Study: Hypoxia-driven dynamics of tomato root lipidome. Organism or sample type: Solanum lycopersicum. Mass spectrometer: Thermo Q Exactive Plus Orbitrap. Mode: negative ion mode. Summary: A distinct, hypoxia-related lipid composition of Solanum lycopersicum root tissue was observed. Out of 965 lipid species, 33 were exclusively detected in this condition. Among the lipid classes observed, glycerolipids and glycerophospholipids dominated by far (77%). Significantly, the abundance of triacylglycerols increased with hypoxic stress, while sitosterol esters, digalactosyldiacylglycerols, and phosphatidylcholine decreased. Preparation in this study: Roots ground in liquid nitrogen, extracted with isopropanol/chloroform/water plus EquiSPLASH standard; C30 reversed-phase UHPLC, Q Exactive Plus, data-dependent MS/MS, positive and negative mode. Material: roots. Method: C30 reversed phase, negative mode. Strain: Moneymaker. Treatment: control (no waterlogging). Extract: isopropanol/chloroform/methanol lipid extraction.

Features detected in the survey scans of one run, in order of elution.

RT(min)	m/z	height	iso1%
22.62	146.9222	3.6e5	-
22.62	976.7376	3.0e5	58
22.70	855.6217	1.3e5	28
22.73	740.6417	2.5e5	53
22.73	698.6307	1.7e5	40
22.75	112.9977	8.1e4	-
22.78	134.8934	8.5e5	-
22.78	765.6252	1.9e5	67
22.78	112.9453	1.7e5	-
22.78	334.8548	1.6e5	-
22.78	811.6314	1.4e5	-
22.78	333.8560	1.4e5	-
22.78	330.8570	1.3e5	-
22.78	115.8787	1.2e5	-
22.78	158.9092	1.1e5	-
22.78	256.9063	1.1e5	-
22.81	118.9231	7.6e5	-
22.81	133.9223	6.8e5	-
22.81	130.9277	3.1e5	-
22.81	117.9237	2.0e5	-
22.81	115.9236	1.3e5	-
22.81	192.8897	1.0e5	-
22.81	115.9608	9.6e4	-
22.81	116.8863	8.0e4	-
22.84	100.9245	5.0e5	-
22.84	176.9124	1.5e5	-
22.84	115.9151	1.3e5	-
22.84	101.9400	8.6e4	-
22.86	810.5558	2.1e5	64
22.86	664.6237	1.8e5	-
22.86	665.6271	1.3e5	-
22.86	135.8936	1.2e5	-
22.89	839.5768	4.3e5	57
22.89	898.6544	4.0e5	62
22.89	885.5825	3.4e5	52
22.89	112.9804	2.1e5	-
22.92	916.7099	5.5e5	55
22.92	843.6339	4.0e5	51
22.92	439.0516	1.3e5	-
22.92	708.6153	1.2e5	-
22.94	869.6516	2.8e5	50
22.94	926.6848	8.1e4	-
22.97	881.6514	6.8e5	59
22.97	682.6338	2.3e5	54
22.97	831.6358	9.7e4	76
23.00	842.6186	5.5e5	-
23.00	796.6289	4.6e5	44
23.00	158.9819	1.2e5	-
23.02	121.0281	2.4e5	-
23.02	115.9593	1.1e5	-
23.02	274.8959	8.7e4	-
23.05	383.2593	5.4e5	-
23.05	130.9277	3.1e5	-
23.05	136.8904	2.7e5	-
23.05	158.9813	1.2e5	-
23.08	113.9249	8.3e5	-
23.08	781.5814	2.6e5	56
23.08	134.9206	1.9e5	-
23.08	827.5712	1.5e5	80
23.08	697.5350	1.1e5	65
23.10	146.9223	4.0e5	-
23.10	740.6416	2.5e5	41
23.10	854.6187	9.8e4	51
23.10	116.9237	8.1e4	-
23.13	800.6176	2.2e5	51
23.13	808.6286	1.2e5	55
23.16	239.0595	5.1e5	-
23.16	313.0786	3.2e5	-
23.16	165.0399	3.1e5	-
23.16	223.0279	2.1e5	-
23.16	149.0084	8.0e4	-
23.18	101.6335	1.0e5	-
23.21	662.6076	1.0e5	-
23.21	551.1990	9.0e4	-
23.24	708.6151	7.9e5	49
23.24	113.0230	2.4e5	-
23.24	112.9803	1.9e5	-
23.24	990.7522	1.1e5	58
23.24	776.6029	9.8e4	55
23.24	981.7159	8.8e4	54
23.26	113.9249	6.8e5	-
23.26	696.6154	1.8e5	46
23.26	822.5932	9.2e4	-
23.26	823.5955	7.9e4	-
23.32	112.9453	1.8e5	-
23.34	113.0241	9.8e4	-
23.34	843.6352	8.3e4	79
23.37	130.9277	2.7e5	-
23.37	199.8504	1.2e5	-
23.37	644.1807	1.2e5	-
23.40	100.9245	5.0e5	-
23.40	895.6672	3.8e5	50
23.40	900.7148	2.2e5	47
23.40	826.6328	1.9e5	51
23.40	384.2628	1.5e5	-
23.40	158.9814	1.3e5	-
23.40	115.9236	1.3e5	-
23.40	115.9604	1.2e5	-
23.40	159.0405	1.1e5	-
23.40	303.8985	1.1e5	-
23.42	220.8770	3.5e5	-
23.42	694.6360	2.8e5	51
23.42	160.8917	1.7e5	-
23.42	184.8890	1.6e5	-
23.42	633.5617	1.6e5	53
23.42	333.8560	1.4e5	-
23.42	256.9064	1.2e5	-
23.42	170.8324	1.1e5	-
23.42	712.6472	1.0e5	-
23.42	335.8561	1.0e5	-
23.42	135.8936	8.8e4	-
23.45	200.8583	5.4e5	-
23.45	930.7256	3.4e5	52
23.45	130.9277	3.2e5	-
23.45	415.2240	2.5e5	-
23.45	190.8876	2.3e5	-
23.45	201.8584	1.5e5	-
23.45	115.9151	1.4e5	-
23.45	334.8547	1.4e5	-
23.45	115.8789	1.2e5	-
23.45	407.1688	1.1e5	-
23.45	116.9237	1.0e5	-
23.45	186.8872	1.0e5	-
23.45	115.9160	9.6e4	-
23.45	198.8637	9.5e4	-
23.45	583.1365	8.3e4	142
23.45	116.8861	8.2e4	-
23.45	180.9725	8.2e4	-
23.48	133.9224	7.6e5	-
23.48	118.9255	3.3e5	-
23.48	219.8782	3.2e5	-
23.48	216.8792	3.0e5	-
23.48	226.9781	2.7e5	-
23.48	336.8557	2.3e5	-
23.48	259.9007	2.2e5	-
23.48	221.8783	2.1e5	-
23.48	911.6548	1.9e5	61
23.48	869.6522	1.5e5	51
23.48	248.9604	1.3e5	-
23.48	330.8570	1.2e5	-
23.48	957.6602	1.0e5	-
23.48	212.8490	1.0e5	-
23.48	338.8578	9.7e4	-
23.50	724.6466	7.4e5	46
23.50	838.6323	7.0e5	52
23.50	261.9142	1.3e5	-
23.50	792.6334	1.2e5	-
23.53	112.9806	1.7e5	-
23.53	937.6707	1.3e5	72
23.53	983.6762	9.4e4	53
23.69	883.6673	4.2e5	59
23.69	898.6993	1.4e5	72
23.70	113.0235	1.5e5	-
23.77	975.5633	1.4e5	65
23.84	780.6341	3.0e5	59
23.87	146.9223	4.3e5	-
23.87	859.6580	2.0e5	27
23.87	643.1788	1.8e5	54
23.87	112.9801	1.7e5	-
23.87	112.9446	1.4e5	-
23.87	148.9380	1.1e5	-
23.87	551.1988	9.8e4	-
23.87	115.8782	9.3e4	-
23.87	158.9084	8.1e4	-
23.89	133.9223	6.7e5	14
23.89	101.9323	5.1e5	9
23.89	978.7545	2.5e5	66
23.89	118.9351	1.9e5	-
23.89	160.9783	1.8e5	-
23.89	928.7016	1.4e5	53
23.89	145.9256	1.1e5	-
23.89	912.6702	1.0e5	77
23.89	106.9171	9.8e4	-
23.89	158.9673	9.7e4	-
23.89	161.8930	9.2e4	-
23.89	340.8596	8.2e4	-
23.89	101.9400	8.1e4	-
23.89	116.9231	7.9e4	-
23.92	113.9249	8.3e5	-
23.92	159.9778	5.3e5	-
23.92	900.6942	3.8e5	64
23.92	259.9006	1.8e5	-
23.92	135.8936	1.1e5	-
23.92	164.8946	1.0e5	-
23.92	680.6201	9.9e4	-
23.92	115.9405	8.2e4	-
23.92	116.9678	8.1e4	-
23.95	117.9177	5.3e5	-
23.95	160.9728	5.2e5	-
23.95	792.6340	4.0e5	48
23.95	838.6236	3.1e5	68
23.95	113.0230	2.0e5	-
23.95	134.9205	1.8e5	-
23.95	160.8916	1.5e5	-
23.95	256.9063	1.1e5	-
23.95	115.9155	1.1e5	-
23.95	115.9596	1.1e5	-
23.95	116.9237	1.1e5	-
23.95	159.0389	9.3e4	-
23.95	186.8873	9.2e4	-
